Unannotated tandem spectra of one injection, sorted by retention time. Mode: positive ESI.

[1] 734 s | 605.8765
129.9868 : 389; 130.9925 : 95; 134.0786 : 122; 134.9973 : 142; 158.9649 : 127
197.9759 : 98; 200.9513 : 999; 202.9888 : 110; 226.9534 : 446; 227.9497 : 137
239.9637 : 86; 265.9639 : 492; 268.9443 : 98; 294.9370 : 83; 298.9254 : 98
336.9228 : 360; 352.8841 : 145; 363.1393 : 105; 378.9053 : 103; 389.1975 : 95
401.9545 : 140; 403.2922 : 140; 469.2732 : 93; 482.0687 : 142; 502.8691 : 81
535.3630 : 125; 546.4576 : 103; 603.4857 : 91

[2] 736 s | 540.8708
90.9761 : 155; 133.9837 : 169; 158.9670 : 141; 159.0875 : 141; 197.9778 : 125
198.9819 : 136; 200.9514 : 999; 202.0083 : 102; 221.9673 : 119; 226.9535 : 426
228.9447 : 94; 242.9347 : 141; 265.9603 : 108; 267.9633 : 100; 270.9744 : 158
278.1775 : 61; 285.1279 : 113; 294.9258 : 50; 295.1412 : 119; 429.2256 : 136
474.4638 : 174; 479.2617 : 119; 538.3125 : 66; 538.5803 : 80; 539.3519 : 100

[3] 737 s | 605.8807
129.9874 : 294; 132.9922 : 147; 158.9654 : 178; 174.9404 : 238; 179.0688 : 133
181.1762 : 144; 184.0727 : 153; 200.9517 : 999; 226.9525 : 549; 242.9240 : 144
265.9609 : 532; 266.9567 : 116; 268.9432 : 113; 294.9795 : 198; 327.3502 : 116
336.9267 : 113; 337.0786 : 141; 339.9824 : 105; 350.2714 : 110; 361.1751 : 102
362.9094 : 150; 366.8821 : 192; 378.9144 : 122; 422.8734 : 130; 462.9241 : 102
514.8838 : 141; 572.3789 : 122; 605.8797 : 161

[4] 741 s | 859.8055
134.9802 : 257; 199.1245 : 145; 226.9132 : 999; 227.9160 : 163; 265.9198 : 142
294.8860 : 190; 361.2100 : 127; 362.8702 : 344; 404.8392 : 142; 430.8569 : 196
447.8335 : 190; 491.2093 : 154; 498.8337 : 148; 500.8279 : 157; 551.1664 : 124
559.4525 : 148; 566.8122 : 202; 583.7895 : 181; 605.7908 : 142; 615.0043 : 166
726.7562 : 160; 744.7399 : 136; 747.0021 : 124; 762.6988 : 127; 795.7152 : 124
821.5925 : 133; 828.6921 : 148; 857.5067 : 127

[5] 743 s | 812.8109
150.0853 : 514; 151.0860 : 171; 158.9135 : 204; 159.9245 : 195; 178.9815 : 175
226.8837 : 999; 294.8595 : 221; 310.8183 : 178; 364.8196 : 171; 379.8084 : 208
401.8209 : 165; 430.1971 : 185; 430.7978 : 244; 432.8592 : 188; 466.2098 : 195
472.7725 : 300; 474.8173 : 208; 498.7557 : 201; 540.7389 : 600; 542.8558 : 185
590.3386 : 175; 605.7311 : 168; 608.7045 : 366; 650.6741 : 175; 673.6979 : 244
676.6854 : 228; 744.6446 : 178; 786.6331 : 198

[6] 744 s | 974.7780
226.9052 : 580; 294.8698 : 76; 336.8541 : 78; 362.1548 : 69; 362.8487 : 345
363.8576 : 75; 430.8265 : 999; 430.9126 : 68; 431.8365 : 101; 432.8327 : 69
491.3016 : 70; 498.8011 : 471; 499.8082 : 92; 522.4802 : 68; 566.7709 : 418
567.7832 : 121; 567.8600 : 76; 574.9762 : 72; 634.7491 : 296; 635.9424 : 82
647.7696 : 68; 702.7311 : 138; 703.7251 : 70; 704.7158 : 80; 834.5018 : 72
838.6890 : 109; 839.6720 : 72; 906.6537 : 93

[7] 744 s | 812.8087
150.0961 : 636; 226.9024 : 999; 242.8759 : 182; 252.0665 : 195; 265.9078 : 191
294.8848 : 204; 336.8586 : 204; 362.8507 : 311; 379.8385 : 159; 401.8598 : 162
404.8332 : 172; 430.8258 : 324; 431.8425 : 172; 446.8115 : 159; 451.0869 : 169
472.7986 : 269; 474.8094 : 178; 485.2687 : 198; 498.8050 : 253; 537.7956 : 321
540.7864 : 383; 540.8302 : 165; 591.4158 : 214; 605.7921 : 250; 608.7509 : 162
678.7473 : 172; 745.4869 : 178; 809.7300 : 182

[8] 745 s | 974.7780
123.0266 : 114; 158.9465 : 88; 200.9268 : 118; 226.9237 : 719; 227.9237 : 112
243.9135 : 88; 264.1001 : 105; 294.9022 : 182; 297.9178 : 99; 309.0947 : 114
359.1375 : 116; 362.8806 : 541; 364.9041 : 92; 430.8619 : 990; 431.8622 : 174
432.8644 : 172; 498.8393 : 358; 550.3071 : 94; 566.8202 : 999; 568.8207 : 94
599.2755 : 101; 634.7978 : 489; 635.8078 : 172; 677.8215 : 105; 702.7740 : 283
703.7675 : 150; 906.7042 : 131; 972.6204 : 105

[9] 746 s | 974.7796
226.9420 : 999; 227.9358 : 115; 242.9132 : 119; 294.9291 : 110; 309.1157 : 102
335.1637 : 104; 352.8875 : 144; 362.9089 : 511; 363.9093 : 119; 393.2686 : 104
430.8927 : 846; 431.4603 : 131; 432.8932 : 136; 433.9442 : 127; 498.8799 : 711
499.8765 : 163; 500.7942 : 129; 500.8833 : 125; 559.7653 : 102; 566.8595 : 759
571.8411 : 102; 634.8414 : 263; 695.8533 : 104; 699.8014 : 110; 702.8346 : 371
705.0494 : 134; 728.8250 : 115; 838.8123 : 180

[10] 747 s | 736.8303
158.9554 : 263; 226.9400 : 999; 226.9813 : 155; 278.1949 : 127; 288.1575 : 115
294.9269 : 127; 311.9142 : 134; 348.2448 : 108; 352.8875 : 120; 362.9102 : 434
378.8987 : 110; 401.2133 : 98; 430.8958 : 270; 431.8934 : 225; 432.9013 : 101
460.3821 : 150; 464.9581 : 103; 469.9061 : 108; 488.8286 : 115; 498.8656 : 152
502.8672 : 101; 505.4232 : 108; 566.8638 : 286; 585.3448 : 110; 634.8471 : 96
635.8776 : 124; 672.4612 : 94; 702.8345 : 204

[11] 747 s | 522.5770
158.9524 : 72; 200.9428 : 29; 200.9682 : 26; 226.9411 : 126; 229.1964 : 57
237.0907 : 38; 249.9151 : 87; 250.0284 : 44; 266.9488 : 23; 298.9041 : 65
379.2047 : 21; 385.1416 : 43; 393.2883 : 41; 433.2769 : 52; 443.1292 : 34
459.3152 : 66; 475.9955 : 52; 488.3404 : 57; 519.0796 : 41; 520.2435 : 77
520.3045 : 43; 520.3590 : 65; 520.9630 : 36; 522.5741 : 999

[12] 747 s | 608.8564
134.9955 : 72; 158.9523 : 79; 197.9636 : 95; 200.9424 : 999; 201.2250 : 75
201.9483 : 87; 202.9451 : 57; 202.9847 : 65; 218.9169 : 59; 226.9418 : 236
228.9494 : 97; 242.9052 : 82; 243.9331 : 88; 265.9472 : 301; 269.9395 : 59
271.9731 : 95; 305.2162 : 103; 307.9796 : 79; 322.8728 : 64; 336.9110 : 283
337.9201 : 64; 362.9095 : 95; 369.1804 : 70; 375.9255 : 102; 404.8890 : 92
495.0346 : 61; 546.3430 : 85; 607.3347 : 62

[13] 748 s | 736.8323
158.9613 : 240; 200.9443 : 66; 226.9482 : 999; 227.9494 : 78; 265.9513 : 57
294.9293 : 199; 328.8840 : 54; 362.9258 : 215; 365.9085 : 55; 379.9239 : 74
430.9135 : 183; 432.9279 : 75; 450.8660 : 75; 464.8849 : 51; 466.9164 : 55
469.9099 : 75; 498.8975 : 98; 558.8674 : 58; 566.4678 : 54; 566.8812 : 235
567.8752 : 58; 568.8882 : 62; 570.8814 : 59; 634.8643 : 80; 635.8770 : 83
700.8691 : 65; 702.8627 : 102; 733.6297 : 73

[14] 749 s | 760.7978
106.9487 : 142; 158.9617 : 273; 200.9471 : 237; 216.9181 : 427; 226.9479 : 999
227.9559 : 163; 242.9200 : 139; 279.2082 : 151; 294.9538 : 154; 336.9203 : 172
352.8975 : 190; 354.8864 : 255; 362.9226 : 264; 393.2905 : 178; 412.9967 : 178
420.8811 : 347; 422.8764 : 279; 422.9012 : 169; 430.9062 : 166; 472.8961 : 136
490.1141 : 163; 490.8634 : 193; 491.9310 : 154; 506.4081 : 139; 545.4324 : 142
638.8395 : 145; 641.8309 : 199; 716.8548 : 151

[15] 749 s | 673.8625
90.9753 : 167; 129.9883 : 243; 158.9608 : 248; 200.9497 : 821; 226.9485 : 646
227.9621 : 152; 243.9421 : 212; 265.9583 : 999; 266.9626 : 222; 268.9397 : 154
294.9402 : 136; 298.0208 : 149; 308.9622 : 144; 310.9208 : 157; 335.9704 : 144
336.9236 : 207; 362.9205 : 212; 375.9351 : 131; 378.9068 : 160; 379.8890 : 152
404.9154 : 256; 437.1871 : 123; 467.2003 : 144; 472.9217 : 228; 540.8639 : 123
554.5662 : 149; 582.8502 : 125; 614.5431 : 125

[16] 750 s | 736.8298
90.9698 : 92; 158.9617 : 154; 159.9636 : 110; 226.9510 : 999; 227.9474 : 107
265.9551 : 258; 292.2435 : 79; 294.9435 : 147; 346.0627 : 90; 362.9256 : 320
368.8694 : 89; 430.9153 : 197; 430.9724 : 77; 434.1844 : 79; 447.9053 : 79
465.2117 : 79; 471.3702 : 82; 472.9227 : 79; 488.8649 : 82; 498.9103 : 77
532.5109 : 100; 532.8003 : 89; 566.8850 : 271; 598.8487 : 74; 634.8707 : 271
635.2544 : 74; 702.8754 : 77; 733.6043 : 82

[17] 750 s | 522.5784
129.9863 : 435; 144.9277 : 602; 145.1003 : 704; 158.9634 : 410; 200.9560 : 640
226.8699 : 461; 226.9514 : 666; 230.9317 : 692; 234.9716 : 512; 249.1606 : 640
261.9007 : 500; 265.0989 : 448; 270.3169 : 999; 270.9734 : 628; 298.9153 : 756
317.1248 : 819; 329.2348 : 422; 366.8997 : 487; 386.1723 : 666; 389.1189 : 615
412.2093 : 384; 431.9852 : 525; 455.6590 : 576; 476.3305 : 640; 514.3807 : 615
514.8231 : 500; 518.9133 : 448; 519.2669 : 500

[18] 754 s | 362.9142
90.9763 : 278; 158.0581 : 123; 158.9651 : 999; 159.0028 : 132; 162.8985 : 65
193.0867 : 125; 213.0169 : 113; 214.0498 : 146; 215.0346 : 111; 226.9524 : 349
226.9834 : 93; 230.0619 : 261; 232.0561 : 109; 233.0622 : 83; 234.2487 : 44
240.0618 : 116; 241.0595 : 116; 242.0511 : 132; 245.0682 : 155; 249.1540 : 93
319.1979 : 56; 359.2551 : 51; 359.8317 : 76; 361.2231 : 42

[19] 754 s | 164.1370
93.0719 : 77; 100.9589 : 62; 103.0553 : 70; 106.0711 : 47; 107.0724 : 95
107.0902 : 75; 114.8436 : 66; 116.0625 : 83; 120.0802 : 409; 120.9170 : 75
121.0886 : 63; 122.0862 : 98; 133.0873 : 119; 134.0962 : 761; 134.1501 : 80
135.1040 : 999; 135.1385 : 46; 136.1125 : 169; 147.1033 : 69; 148.1111 : 368
149.1181 : 309; 150.1213 : 63

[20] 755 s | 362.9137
90.9742 : 107; 149.0595 : 109; 158.9637 : 999; 159.9019 : 43; 160.1864 : 68
172.8448 : 55; 207.0174 : 47; 215.0367 : 134; 226.9496 : 171; 227.0995 : 139
230.0598 : 288; 232.0564 : 169; 240.0525 : 96; 242.0531 : 107; 291.1308 : 115
339.7855 : 41; 361.0705 : 41; 361.2407 : 88

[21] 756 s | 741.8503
90.9837 : 139; 159.9648 : 185; 200.9515 : 808; 226.9511 : 999; 227.9551 : 227
242.9193 : 151; 243.9314 : 164; 244.9272 : 151; 265.9590 : 723; 266.9837 : 148
268.9363 : 221; 324.1510 : 148; 333.9523 : 203; 336.9235 : 433; 362.9300 : 333
369.2048 : 200; 378.9355 : 145; 401.9391 : 224; 404.9179 : 415; 430.9059 : 300
437.1911 : 142; 441.9142 : 179; 472.9160 : 157; 473.0171 : 154; 558.8682 : 179
600.8175 : 173; 699.5383 : 160; 708.8012 : 182

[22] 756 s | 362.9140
90.9755 : 224; 158.9644 : 999; 159.9670 : 115; 172.9884 : 138; 212.0467 : 152
221.0724 : 175; 226.0446 : 161; 226.9518 : 416; 227.9547 : 109; 230.0642 : 502
231.0631 : 121; 232.0578 : 135; 234.1682 : 146; 240.0555 : 253; 242.0560 : 172
289.2081 : 146; 322.1041 : 149

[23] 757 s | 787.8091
159.9972 : 92; 200.9515 : 130; 216.9580 : 104; 226.9515 : 999; 265.9576 : 196
268.9639 : 108; 294.9402 : 156; 294.9664 : 98; 311.9197 : 108; 362.9264 : 124
363.9382 : 106; 378.9024 : 112; 394.2413 : 114; 404.9146 : 112; 409.0580 : 112
430.9169 : 260; 446.8833 : 140; 447.9039 : 144; 448.9155 : 98; 515.8606 : 98
540.8782 : 106; 566.8942 : 164; 585.4762 : 96; 669.6187 : 108; 676.8998 : 110
702.8675 : 100; 741.8951 : 120; 785.6328 : 224

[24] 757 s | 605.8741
106.9475 : 114; 129.9844 : 189; 158.9632 : 284; 174.9453 : 117; 175.0308 : 112
176.9688 : 121; 197.9724 : 108; 198.9535 : 90; 200.9505 : 999; 201.9514 : 90
226.9491 : 590; 265.9609 : 370; 267.9564 : 123; 269.0847 : 119; 277.1670 : 112
284.8989 : 92; 302.9806 : 108; 330.2377 : 99; 333.9442 : 143; 336.9187 : 114
362.9308 : 143; 393.3014 : 136; 422.8659 : 123; 446.8807 : 101; 519.3288 : 145
559.3235 : 97; 603.3215 : 92; 603.3887 : 128

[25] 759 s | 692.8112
200.9538 : 383; 216.9187 : 296; 219.0913 : 151; 226.9536 : 999; 265.9618 : 155
268.9458 : 188; 281.9304 : 225; 284.9060 : 195; 289.1776 : 158; 294.9338 : 249
298.9170 : 198; 336.9327 : 397; 352.8969 : 256; 353.0964 : 168; 354.8853 : 185
362.9252 : 155; 403.3342 : 198; 404.9176 : 357; 420.8896 : 225; 421.9047 : 151
427.2644 : 192; 442.9766 : 151; 462.8820 : 158; 472.9164 : 151; 556.2401 : 188
573.3801 : 182; 689.1504 : 185; 690.1711 : 209

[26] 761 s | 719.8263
158.9644 : 418; 175.9491 : 162; 226.9476 : 999; 226.9769 : 171; 227.9553 : 120
242.9309 : 319; 243.9378 : 134; 263.1184 : 142; 265.9571 : 128; 278.1776 : 145
294.9358 : 290; 311.9948 : 140; 332.1104 : 159; 336.9223 : 202; 352.8918 : 128
357.1666 : 142; 362.9209 : 427; 378.9183 : 128; 379.9030 : 265; 391.1297 : 120
401.9394 : 154; 404.9024 : 125; 430.9098 : 410; 446.9098 : 134; 502.8616 : 162
537.9077 : 120; 541.8906 : 174; 717.6259 : 128

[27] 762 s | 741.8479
130.0173 : 130; 150.1237 : 105; 158.9638 : 238; 160.9635 : 105; 161.0266 : 121
200.9484 : 523; 226.9471 : 999; 231.0635 : 128; 265.9583 : 544; 266.9629 : 114
267.1981 : 114; 332.9665 : 107; 333.9259 : 130; 336.9256 : 405; 362.9229 : 345
398.9373 : 123; 401.9337 : 215; 404.9054 : 169; 404.9155 : 133; 428.2681 : 130
430.9130 : 174; 445.9548 : 123; 469.3648 : 144; 469.9039 : 215; 472.9041 : 110
502.8521 : 140; 511.3266 : 110; 608.8903 : 112

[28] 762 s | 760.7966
135.0021 : 175; 158.9650 : 192; 184.0655 : 146; 197.9615 : 132; 216.9227 : 279
217.9328 : 184; 226.9466 : 999; 227.9641 : 184; 228.0122 : 149; 242.9253 : 141
288.9544 : 169; 294.9248 : 132; 319.2281 : 138; 349.0437 : 141; 352.8876 : 485
354.8793 : 146; 401.9214 : 187; 404.9080 : 181; 420.8787 : 247; 422.8717 : 192
430.9224 : 135; 481.3446 : 144; 490.8616 : 132; 540.8744 : 235; 566.8922 : 135
757.4488 : 138; 757.5255 : 169; 758.5775 : 135

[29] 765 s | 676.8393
172.1148 : 174; 200.9471 : 194; 221.9842 : 214; 226.9506 : 999; 243.9349 : 375
265.9604 : 355; 268.9564 : 164; 270.9691 : 207; 276.9330 : 155; 294.9348 : 270
320.2451 : 168; 336.9270 : 568; 362.9207 : 168; 363.9258 : 191; 401.9355 : 237
404.9155 : 887; 405.2700 : 207; 405.9153 : 204; 430.9116 : 460; 447.9066 : 168
472.8986 : 292; 473.8896 : 217; 474.9337 : 158; 498.8879 : 161; 504.2274 : 174
522.1703 : 155; 566.8970 : 184; 585.9033 : 181

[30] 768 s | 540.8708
129.9895 : 129; 130.9924 : 112; 135.0041 : 326; 135.0550 : 131; 142.1466 : 148
158.9639 : 383; 174.9314 : 120; 197.9729 : 112; 200.9517 : 999; 202.9518 : 115
226.9513 : 635; 242.9197 : 183; 255.1165 : 156; 265.9646 : 150; 268.8083 : 120
268.9617 : 208; 273.1030 : 120; 293.9805 : 137; 297.2894 : 159; 317.1420 : 93
336.9270 : 197; 339.1261 : 211; 376.8893 : 123; 403.1679 : 123; 471.4006 : 120
481.2340 : 99; 504.3022 : 181; 539.3669 : 107

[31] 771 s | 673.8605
129.9873 : 319; 158.9652 : 159; 164.9286 : 189; 197.9765 : 153; 200.9551 : 780
218.9121 : 305; 226.9515 : 999; 227.9491 : 156; 265.9674 : 803; 293.9185 : 209
310.9167 : 163; 311.9247 : 183; 333.9485 : 153; 336.9292 : 475; 355.0939 : 226
362.9238 : 428; 376.9619 : 206; 381.3020 : 149; 393.2903 : 176; 401.9360 : 149
403.4109 : 202; 404.9191 : 299; 409.2841 : 176; 421.9137 : 186; 434.8763 : 159
442.1569 : 173; 508.8791 : 209; 631.4039 : 173

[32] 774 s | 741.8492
129.9870 : 206; 184.0730 : 170; 200.9539 : 265; 226.9523 : 999; 242.9178 : 197
243.9341 : 160; 254.9884 : 177; 265.9609 : 537; 267.0644 : 206; 268.9593 : 236
294.9321 : 160; 333.9442 : 174; 336.9244 : 498; 362.9163 : 295; 401.9300 : 157
402.9186 : 206; 404.9118 : 357; 420.8818 : 190; 430.9107 : 442; 431.9125 : 239
463.3446 : 154; 472.8902 : 229; 498.8927 : 174; 502.8979 : 174; 570.8953 : 160
571.8847 : 170; 605.3762 : 239; 638.8896 : 167

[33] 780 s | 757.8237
149.0131 : 213; 158.9631 : 243; 218.9176 : 213; 226.9501 : 999; 265.9614 : 264
336.9296 : 279; 352.9103 : 205; 362.9275 : 329; 420.8747 : 237; 420.9610 : 142
430.9129 : 368; 446.8849 : 166; 469.9306 : 216; 472.9037 : 160; 478.1026 : 154
488.8650 : 246; 498.8993 : 205; 534.9415 : 151; 545.9666 : 145; 556.8528 : 424
569.8877 : 154; 588.8567 : 157; 605.9101 : 154; 608.8933 : 311; 610.8483 : 139
614.8439 : 157; 755.4482 : 166; 755.7166 : 184

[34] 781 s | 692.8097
158.9650 : 465; 200.9532 : 299; 213.2307 : 111; 216.9200 : 210; 218.9167 : 253
226.9509 : 999; 227.9482 : 84; 228.9533 : 101; 235.0949 : 86; 265.9644 : 107
268.9345 : 80; 281.9572 : 101; 282.9472 : 95; 283.9993 : 105; 294.9358 : 113
336.9249 : 111; 351.0322 : 115; 352.9054 : 99; 362.9257 : 194; 378.1483 : 86
420.8849 : 109; 422.8822 : 124; 430.9178 : 87; 446.8932 : 99; 447.9204 : 115
518.0596 : 93; 554.6970 : 80; 614.8537 : 84

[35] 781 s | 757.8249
158.9665 : 137; 216.9257 : 117; 219.0530 : 188; 226.9505 : 999; 247.0554 : 119
258.8866 : 117; 265.9577 : 246; 333.9478 : 112; 352.8795 : 117; 352.9010 : 198
362.9229 : 335; 365.1921 : 124; 381.2896 : 155; 404.9126 : 162; 418.9299 : 109
421.8965 : 129; 429.9012 : 117; 430.9114 : 284; 432.9187 : 119; 472.9016 : 205
488.8604 : 155; 489.9019 : 147; 498.9012 : 276; 556.8538 : 281; 566.9080 : 152
608.8648 : 198; 624.8436 : 119; 692.8207 : 137

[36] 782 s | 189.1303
106.9084 : 102; 115.0521 : 133; 119.8964 : 84; 120.0774 : 123; 128.9612 : 144
131.0761 : 93; 133.0889 : 128; 134.0939 : 999; 135.0938 : 133; 135.1308 : 114
147.0976 : 133; 148.1091 : 256; 149.1190 : 719; 150.1200 : 102; 158.0972 : 112
159.0930 : 119; 160.1106 : 102; 172.1142 : 154; 173.1140 : 105; 174.1096 : 142
174.1330 : 116

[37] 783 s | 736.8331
148.9620 : 71; 158.9648 : 127; 159.9644 : 73; 171.0594 : 73; 226.9509 : 999
227.9546 : 86; 228.9442 : 72; 246.9272 : 73; 294.9391 : 105; 307.1482 : 92
362.9263 : 343; 363.9419 : 89; 366.8903 : 89; 401.9445 : 72; 430.9124 : 624
446.9016 : 75; 447.9077 : 90; 462.8820 : 82; 498.9003 : 208; 566.8887 : 177
624.8375 : 75; 634.8771 : 186; 635.8785 : 73; 638.8544 : 89; 671.2263 : 73
702.8649 : 322; 733.4843 : 75; 735.2695 : 71

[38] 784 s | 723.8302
129.9876 : 175; 158.9662 : 457; 226.9482 : 999; 226.9791 : 150; 265.9669 : 202
294.9376 : 187; 336.9245 : 313; 338.9159 : 141; 362.9248 : 417; 382.9040 : 181
383.0520 : 175; 391.9054 : 162; 431.3673 : 141; 447.8993 : 159; 449.0878 : 162
470.9365 : 175; 488.8652 : 175; 498.9026 : 288; 537.4899 : 178; 540.8748 : 165
556.9584 : 162; 560.8306 : 141; 605.8904 : 147; 627.8707 : 169; 676.8564 : 159
677.8682 : 153; 702.8633 : 190; 703.4162 : 150

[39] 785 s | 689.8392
158.9624 : 175; 200.9527 : 257; 216.9287 : 147; 226.9503 : 999; 227.0002 : 172
228.9596 : 196; 294.9414 : 555; 336.9282 : 273; 352.8932 : 447; 362.9232 : 781
404.9093 : 193; 409.2391 : 162; 420.9529 : 175; 421.8947 : 310; 424.9229 : 169
430.9079 : 444; 434.8963 : 190; 469.9244 : 181; 472.3326 : 153; 472.8996 : 147
488.8661 : 159; 498.8977 : 208; 540.8913 : 386; 546.8366 : 165; 556.8643 : 169
566.8892 : 233; 608.8771 : 248; 609.8651 : 156

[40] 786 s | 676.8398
158.9638 : 220; 174.9469 : 134; 200.9492 : 781; 226.9518 : 432; 242.9176 : 268
249.0459 : 119; 265.9502 : 116; 270.9751 : 127; 310.9145 : 105; 336.9237 : 999
362.9319 : 173; 379.9115 : 176; 397.1750 : 105; 404.9101 : 817; 405.9126 : 119
406.9302 : 108; 430.9140 : 261; 438.0522 : 112; 469.8232 : 101; 472.9051 : 569
514.8833 : 110; 540.8922 : 259; 555.1802 : 110; 566.9083 : 158; 582.8697 : 154
606.5327 : 114; 608.8702 : 114; 608.9957 : 103

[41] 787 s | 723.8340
158.9628 : 458; 200.9516 : 209; 226.9506 : 999; 227.9457 : 111; 244.9237 : 120
264.1164 : 118; 336.9266 : 116; 338.9427 : 109; 362.9253 : 172; 362.9747 : 118
404.9126 : 168; 430.9101 : 281; 431.9142 : 107; 454.8634 : 159; 472.9013 : 183
498.9010 : 185; 540.8945 : 227; 566.8976 : 181; 577.9262 : 133; 604.8772 : 105
608.8736 : 203; 634.8679 : 183; 638.8799 : 105; 676.8707 : 164; 685.4302 : 175
702.8658 : 144; 703.8601 : 116; 721.5841 : 113

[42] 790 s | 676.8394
158.9669 : 289; 174.9407 : 82; 184.0742 : 84; 200.9518 : 999; 200.9924 : 84
201.9500 : 80; 202.9532 : 82; 207.1043 : 115; 226.9523 : 646; 242.9266 : 235
268.9360 : 269; 270.9669 : 90; 294.9376 : 126; 294.9649 : 97; 336.9275 : 679
362.9290 : 215; 365.1833 : 97; 396.2698 : 90; 404.9229 : 141; 405.9231 : 90
430.9230 : 307; 446.9258 : 80; 472.9074 : 156; 490.3592 : 84; 514.8877 : 143
557.1925 : 92; 582.8730 : 95; 586.8582 : 110

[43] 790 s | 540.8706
132.1044 : 41; 158.9638 : 227; 174.9320 : 46; 174.9530 : 62; 197.9763 : 66
200.9524 : 999; 203.9658 : 45; 226.9497 : 319; 242.9260 : 74; 244.9439 : 50
306.8954 : 46; 310.9499 : 53; 336.9171 : 41; 362.9262 : 40; 434.3889 : 43
444.8777 : 50

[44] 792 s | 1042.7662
158.9681 : 243; 226.9510 : 999; 242.9237 : 107; 265.9614 : 81; 294.9365 : 233
310.9180 : 95; 352.8936 : 91; 362.9268 : 242; 404.9145 : 79; 410.2123 : 86
430.9151 : 249; 453.3052 : 103; 468.1061 : 103; 498.9086 : 240; 499.9167 : 83
519.3228 : 93; 566.8820 : 360; 634.8755 : 426; 635.8961 : 86; 702.8665 : 325
770.8614 : 298; 771.8250 : 81; 834.8247 : 79; 838.8351 : 157; 840.8300 : 81
864.8237 : 81; 907.8954 : 120; 974.4965 : 101

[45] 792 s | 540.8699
46.9298 : 56; 106.9511 : 45; 158.9662 : 186; 174.9292 : 49; 199.9777 : 44
200.9522 : 999; 201.9549 : 46; 205.0386 : 47; 226.9504 : 284; 242.9245 : 77
243.9262 : 56; 260.8773 : 41; 262.9031 : 54; 288.9253 : 78; 294.9305 : 48
298.9257 : 51; 306.8990 : 48; 308.9035 : 62; 310.9263 : 51; 311.9295 : 45
336.9294 : 95; 357.8684 : 43; 364.0618 : 57

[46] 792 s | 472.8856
90.9803 : 199; 107.9693 : 210; 120.9892 : 217; 158.9645 : 431; 174.0800 : 147
174.9545 : 195; 182.0868 : 177; 198.9294 : 166; 200.9520 : 999; 201.7688 : 188
201.9583 : 206; 224.9044 : 162; 226.9510 : 406; 227.9620 : 210; 228.9547 : 155
237.0717 : 225; 242.9223 : 365; 244.9375 : 170; 262.9289 : 181; 268.9590 : 221
288.9339 : 159; 294.9407 : 181; 307.9982 : 151; 310.9133 : 277; 334.8341 : 136
401.1971 : 162; 462.2642 : 236; 471.3108 : 159

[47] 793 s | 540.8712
108.9636 : 62; 129.9803 : 91; 158.9648 : 267; 174.9447 : 94; 200.9516 : 999
201.9584 : 90; 202.9510 : 84; 220.9364 : 85; 226.9537 : 251; 227.9531 : 74
240.8945 : 66; 242.9281 : 64; 268.9444 : 58; 289.9294 : 95; 291.1642 : 59
292.8953 : 59; 292.9176 : 61; 306.9217 : 69; 308.8807 : 88; 310.9290 : 133
346.1239 : 61; 362.9101 : 77; 382.9119 : 92; 430.9335 : 68; 446.9102 : 94
452.8644 : 79; 476.3159 : 71; 489.8228 : 62

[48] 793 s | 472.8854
90.9741 : 107; 132.9627 : 175; 146.9890 : 122; 158.9659 : 85; 163.0196 : 117
164.9258 : 107; 174.1053 : 102; 174.9571 : 112; 197.9694 : 129; 200.9509 : 999
202.9510 : 97; 220.9334 : 95; 226.8593 : 117; 227.9577 : 78; 230.9300 : 78
235.9043 : 117; 242.9376 : 251; 256.9020 : 80; 262.9178 : 102; 265.9112 : 80
266.8759 : 90; 305.9288 : 139; 312.8739 : 102; 316.0324 : 107; 362.9669 : 97
375.0742 : 107; 453.3450 : 80; 454.1801 : 85

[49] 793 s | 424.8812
158.9668 : 93; 186.8891 : 99; 194.9345 : 145; 218.9176 : 109; 220.9346 : 999
221.9344 : 91; 222.9257 : 104; 226.9536 : 117; 238.9432 : 117; 242.9219 : 119
256.9084 : 114; 278.9207 : 166; 288.9248 : 166; 292.8970 : 112; 368.1456 : 57
376.9226 : 106; 409.1667 : 88

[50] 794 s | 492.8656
158.9584 : 182; 174.9598 : 120; 184.0757 : 155; 200.9515 : 168; 211.0972 : 136
218.9294 : 150; 220.9345 : 999; 221.9395 : 115; 226.9487 : 280; 238.9420 : 176
262.9262 : 155; 263.9352 : 120; 278.9145 : 115; 287.9910 : 118; 288.2173 : 115
288.9201 : 713; 291.7588 : 134; 298.9205 : 160; 308.1571 : 112; 329.0093 : 136
336.9185 : 110; 350.8883 : 152; 360.8770 : 155; 377.1042 : 125; 421.9211 : 144
438.7229 : 118; 491.3038 : 118; 491.3391 : 123

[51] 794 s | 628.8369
85.9138 : 109; 130.0846 : 83; 158.9641 : 283; 162.9408 : 83; 184.0757 : 98
200.9532 : 104; 216.9258 : 98; 220.9330 : 262; 226.9490 : 457; 238.9401 : 90
240.9439 : 102; 262.9178 : 188; 265.9663 : 88; 288.9205 : 999; 289.9234 : 121
290.9257 : 91; 306.9321 : 107; 330.8999 : 84; 336.9309 : 118; 356.9093 : 128
359.8645 : 84; 374.1112 : 95; 424.8908 : 245; 424.9434 : 109; 447.0701 : 88
473.0682 : 88; 486.8498 : 93; 560.3077 : 88

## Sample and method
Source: Acropora yongei
Instrument: maXis
Preparation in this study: Coral tissue extracted in 70% methanol, amitriptyline standard added, methanol blanks on 96-well plates; UPLC C18 with maXis Q-TOF, positive ESI, data-dependent MS/MS.
Study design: Acropora yongei corals were examined for changes in platelet-activating factor (PAF) and related lipids under tissue growth, shading versus higher UV light, and competitive interactions.
This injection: material: coral tissue extract; extract: 70% methanol; method: C18 UPLC, positive ESI, maXis Q-TOF
Title: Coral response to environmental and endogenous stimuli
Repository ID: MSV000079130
